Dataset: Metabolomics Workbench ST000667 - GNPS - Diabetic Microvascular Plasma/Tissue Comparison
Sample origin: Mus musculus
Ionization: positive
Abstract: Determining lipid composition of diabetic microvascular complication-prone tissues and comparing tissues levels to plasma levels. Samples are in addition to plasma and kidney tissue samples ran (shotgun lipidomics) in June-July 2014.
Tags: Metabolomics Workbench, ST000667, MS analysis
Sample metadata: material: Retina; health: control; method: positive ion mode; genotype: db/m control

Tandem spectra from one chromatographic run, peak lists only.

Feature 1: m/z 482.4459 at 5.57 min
{"peakList": [[133.0864, 14], [177.1069, 5], [252.2737, 12], [264.2689, 88], [282.2777, 23], [283.1701, 24], [283.1852, 4], [446.4320, 20], [447.4121, 3], [464.4135, 3], [464.4471, 100], [465.3805, 12], [482.4474, 3]]}

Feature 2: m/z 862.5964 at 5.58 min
{"peakList": [[184.0739, 11], [677.5367, 9], [804.5496, 100], [862.6012, 13]]}

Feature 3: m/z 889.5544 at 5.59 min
{"peakList": [[184.0731, 12], [717.4865, 17], [841.4727, 16], [878.5681, 100], [879.5728, 12], [880.5757, 12], [881.5746, 11], [882.5814, 5], [889.5555, 8]]}

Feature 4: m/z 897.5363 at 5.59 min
{"peakList": [[184.0733, 8], [550.3281, 22], [695.5057, 4], [712.2664, 3], [717.4888, 2], [724.5291, 2], [733.4149, 8], [877.7287, 1], [878.5641, 21], [879.5686, 33], [880.5787, 35], [881.5801, 22], [882.5941, 4], [897.5433, 100]]}

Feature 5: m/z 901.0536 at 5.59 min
{"peakList": [[146.9811, 2], [513.2313, 3], [695.5027, 7], [717.4835, 100], [718.4916, 10], [841.4781, 73], [842.4773, 9], [901.0563, 6]]}

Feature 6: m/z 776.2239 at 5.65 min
{"peakList": [[223.0639, 6], [266.9988, 4], [281.0508, 13], [297.0820, 5], [299.0614, 3], [341.0173, 13], [355.0695, 37], [371.1007, 37], [429.0876, 19], [445.1189, 21], [503.1056, 13], [519.1379, 5], [741.1913, 14], [776.2272, 100]]}

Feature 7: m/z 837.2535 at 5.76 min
{"peakList": [[385.2734, 2], [695.5009, 100], [696.5049, 59]]}

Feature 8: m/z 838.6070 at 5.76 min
{"peakList": [[695.5015, 9], [696.5042, 20], [697.5059, 100], [780.5505, 12]]}

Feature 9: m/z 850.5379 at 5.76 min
{"peakList": [[184.0732, 16], [695.5007, 55], [696.5026, 4], [697.5148, 17], [780.5734, 2], [792.5502, 100], [850.5439, 75]]}

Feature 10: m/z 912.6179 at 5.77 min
{"peakList": [[184.0729, 11], [725.5469, 4], [726.5509, 8], [727.5558, 53], [854.5654, 100]]}

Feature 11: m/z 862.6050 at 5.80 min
{"peakList": [[184.0733, 12], [677.5547, 5], [721.5142, 23], [802.5358, 11], [802.5767, 2], [804.5510, 100]]}

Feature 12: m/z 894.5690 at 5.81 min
{"peakList": [[695.4980, 88], [836.5158, 94], [874.4492, 2], [894.5679, 100]]}
